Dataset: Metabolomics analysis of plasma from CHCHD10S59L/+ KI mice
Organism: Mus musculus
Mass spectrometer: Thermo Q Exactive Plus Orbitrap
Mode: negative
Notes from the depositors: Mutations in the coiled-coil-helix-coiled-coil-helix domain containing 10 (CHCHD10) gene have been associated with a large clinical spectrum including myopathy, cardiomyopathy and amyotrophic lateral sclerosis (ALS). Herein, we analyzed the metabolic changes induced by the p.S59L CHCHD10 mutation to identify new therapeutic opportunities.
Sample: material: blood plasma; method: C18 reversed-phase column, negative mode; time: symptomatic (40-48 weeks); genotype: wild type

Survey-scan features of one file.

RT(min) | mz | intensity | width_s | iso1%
4.48 | 205.839 | 6.9e5 | 173 | -
4.48 | 118.926 | 2.5e5 | 3 | -
4.48 | 113.925 | 2.0e5 | 16 | -
4.48 | 144.066 | 2.6e5 | 7 | 9
4.53 | 113.925 | 1.8e5 | 1 | -
4.55 | 118.926 | 2.4e5 | 5 | -
4.57 | 113.925 | 1.9e5 | 5 | -
4.58 | 233.931 | 2.9e5 | 389 | -
4.59 | 117.018 | 2.4e5 | 17 | -
4.59 | 163.846 | 1.4e5 | 164 | -
4.59 | 227.894 | 2.0e5 | 283 | -
4.61 | 118.926 | 2.5e5 | 2 | -
4.61 | 233.947 | 1.5e5 | 266 | -
4.64 | 159.859 | 2.2e5 | 282 | -
4.65 | 113.925 | 2.1e5 | 2 | -
4.65 | 225.897 | 6.1e5 | 315 | -
4.65 | 118.926 | 2.5e5 | 2 | -
4.66 | 61.987 | 2.7e5 | 44 | -
4.66 | 123.901 | 1.5e5 | 314 | -
4.71 | 117.018 | 2.6e5 | 16 | -
4.71 | 285.909 | 2.1e5 | 306 | -
4.72 | 118.926 | 2.5e5 | 4 | -
4.80 | 236.930 | 1.9e5 | 180 | -
4.81 | 157.862 | 3.4e5 | 297 | -
4.82 | 159.065 | 2.3e5 | 7 | -
4.82 | 97.065 | 1.7e5 | 3 | -
4.83 | 118.926 | 2.5e5 | 6 | -
4.87 | 117.055 | 3.0e5 | 5 | 8
4.88 | 118.926 | 2.6e5 | 3 | -
4.88 | 219.845 | 1.8e5 | 281 | -
4.90 | 235.082 | 2.5e5 | 4 | -
4.91 | 309.110 | 2.8e5 | 3 | 15
4.91 | 113.925 | 2.3e5 | 16 | -
4.92 | 118.926 | 2.3e5 | 1 | -
4.94 | 118.926 | 2.7e5 | 2 | -
4.97 | 229.874 | 1.6e5 | 283 | -
4.98 | 117.018 | 2.5e5 | 10 | -
5.00 | 100.003 | 1.3e5 | 4 | -
5.01 | 326.125 | 5.3e5 | 5 | 18
5.01 | 118.926 | 2.9e5 | 5 | -
